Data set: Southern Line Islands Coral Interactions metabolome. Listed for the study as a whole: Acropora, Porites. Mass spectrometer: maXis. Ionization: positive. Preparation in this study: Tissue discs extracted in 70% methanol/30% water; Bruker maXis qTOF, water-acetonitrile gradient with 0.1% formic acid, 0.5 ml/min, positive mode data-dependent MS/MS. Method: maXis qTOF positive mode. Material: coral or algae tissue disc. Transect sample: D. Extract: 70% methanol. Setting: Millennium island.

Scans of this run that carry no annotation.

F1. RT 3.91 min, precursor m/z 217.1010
94.063:532 101.060:413 102.013:489 116.926:304 116.974:337 121.086:402 135.928:434 154.931:999 156.959:348 173.969:554 174.939:565 176.057:293 179.989:348 183.006:500

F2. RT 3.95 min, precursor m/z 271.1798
137.097:487 156.932:344 157.811:420 168.990:336 169.084:344 171.108:428 176.937:411 178.029:344 184.111:378 185.120:999 211.062:378 219.914:420 226.155:353 229.131:386

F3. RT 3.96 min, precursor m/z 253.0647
87.935:418 99.982:287 105.066:311 134.941:303 139.962:434 152.952:459 200.919:295 201.006:303 201.913:287 202.944:410 203.935:328 216.939:999 234.959:737 236.932:319

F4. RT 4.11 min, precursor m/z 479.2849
164.922:228 171.064:294 206.990:233 278.892:205 303.881:228 325.277:244 352.785:272 355.174:250 356.902:289 362.837:305 366.867:211 377.843:272 424.910:266 479.283:999

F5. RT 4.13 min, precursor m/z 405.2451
133.084:304 188.018:222 221.137:263 248.947:251 264.941:298 269.036:257 279.238:321 321.069:280 328.869:228 332.212:304 344.927:251 379.686:257 403.212:275 405.239:999

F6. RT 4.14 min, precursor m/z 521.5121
122.102:529 171.108:611 404.140:564 424.469:564 427.914:694 442.889:670 449.848:540 451.487:717 454.427:599 460.493:588 460.677:540 491.087:552 498.493:505 507.501:999

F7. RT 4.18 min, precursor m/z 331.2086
134.941:174 164.067:136 166.930:153 189.048:188 205.124:153 236.872:146 240.087:129 251.908:143 254.902:164 269.205:188 273.132:129 281.884:153 288.002:132 331.207:999

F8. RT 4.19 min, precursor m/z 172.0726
71.090:312 104.905:275 106.964:504 112.989:348 115.053:293 118.964:440 119.897:156 127.044:348 131.927:513 138.953:999 150.016:376 152.957:348 156.960:852 162.052:412

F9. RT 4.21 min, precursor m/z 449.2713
136.011:311 164.920:336 177.125:311 202.984:450 224.098:410 290.894:377 302.817:369 318.130:311 330.397:393 355.234:319 391.209:336 430.883:377 447.740:328 449.272:999

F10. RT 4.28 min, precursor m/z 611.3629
132.992:484 175.115:400 191.103:389 215.141:505 308.097:452 337.976:515 393.168:389 468.765:484 492.795:558 553.197:368 554.752:558 562.708:379 565.203:410 611.355:999

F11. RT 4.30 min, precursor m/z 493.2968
103.038:373 133.084:373 238.096:281 291.937:310 300.921:359 320.905:373 351.146:338 354.162:274 390.871:267 399.058:422 407.230:310 428.861:366 491.281:549 493.299:999

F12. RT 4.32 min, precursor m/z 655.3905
214.010:441 361.848:316 394.456:441 417.260:283 429.427:283 436.176:308 450.068:308 476.892:341 491.206:375 496.864:341 516.400:416 547.780:566 653.365:416 655.395:999
